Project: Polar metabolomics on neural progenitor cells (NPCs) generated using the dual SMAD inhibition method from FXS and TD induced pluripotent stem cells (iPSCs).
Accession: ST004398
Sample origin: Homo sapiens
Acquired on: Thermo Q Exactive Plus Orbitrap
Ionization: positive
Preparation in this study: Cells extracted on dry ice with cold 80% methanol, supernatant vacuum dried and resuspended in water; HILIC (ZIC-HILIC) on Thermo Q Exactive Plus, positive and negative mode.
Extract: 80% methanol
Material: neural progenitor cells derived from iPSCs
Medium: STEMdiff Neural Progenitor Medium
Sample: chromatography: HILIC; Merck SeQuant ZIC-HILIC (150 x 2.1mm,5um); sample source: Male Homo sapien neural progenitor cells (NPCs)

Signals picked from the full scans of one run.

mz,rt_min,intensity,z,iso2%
110.072,8.51,2.1e6,-,-
133.061,8.51,1.7e6,-,-
179.048,8.51,1.5e6,1,-
76.040,8.51,1.5e6,-,-
615.174,8.51,1.5e6,1,11
637.156,8.51,9.0e5,1,-
330.073,8.53,1.8e7,1,5
131.118,8.53,2.1e6,-,-
83.061,8.53,7.1e5,-,-
118.086,8.53,6.7e5,-,-
106.050,8.56,5.2e6,1,-
131.053,8.56,3.5e6,-,-
346.046,8.56,3.2e6,1,10
88.076,8.56,2.6e6,-,-
110.072,8.56,2.5e6,1,-
86.061,8.56,1.8e6,1,-
156.077,8.58,1.3e7,1,-
102.055,8.58,9.6e6,1,-
76.040,8.58,5.2e6,-,-
72.081,8.58,2.1e6,-,-
333.177,8.58,6.3e5,-,-
148.060,8.60,1.7e8,1,1
84.045,8.60,3.1e7,1,-
118.061,8.60,1.5e7,1,-
399.144,8.63,9.5e6,1,6
513.139,8.63,1.7e6,1,-
491.157,8.63,7.9e5,-,-
238.045,8.63,7.2e5,-,-
262.050,8.65,1.2e7,-,-
222.029,8.65,1.4e6,-,-
148.054,8.65,1.0e6,-,-
301.127,8.65,1.0e6,-,-
98.984,8.65,8.3e5,-,-
206.055,8.67,8.2e6,1,-
106.050,8.67,3.3e6,-,-
216.063,8.67,2.5e6,-,-
184.155,8.67,7.8e5,-,-
381.103,8.70,9.2e5,-,-
184.073,8.72,1.1e9,1,1
367.139,8.72,1.3e8,1,2
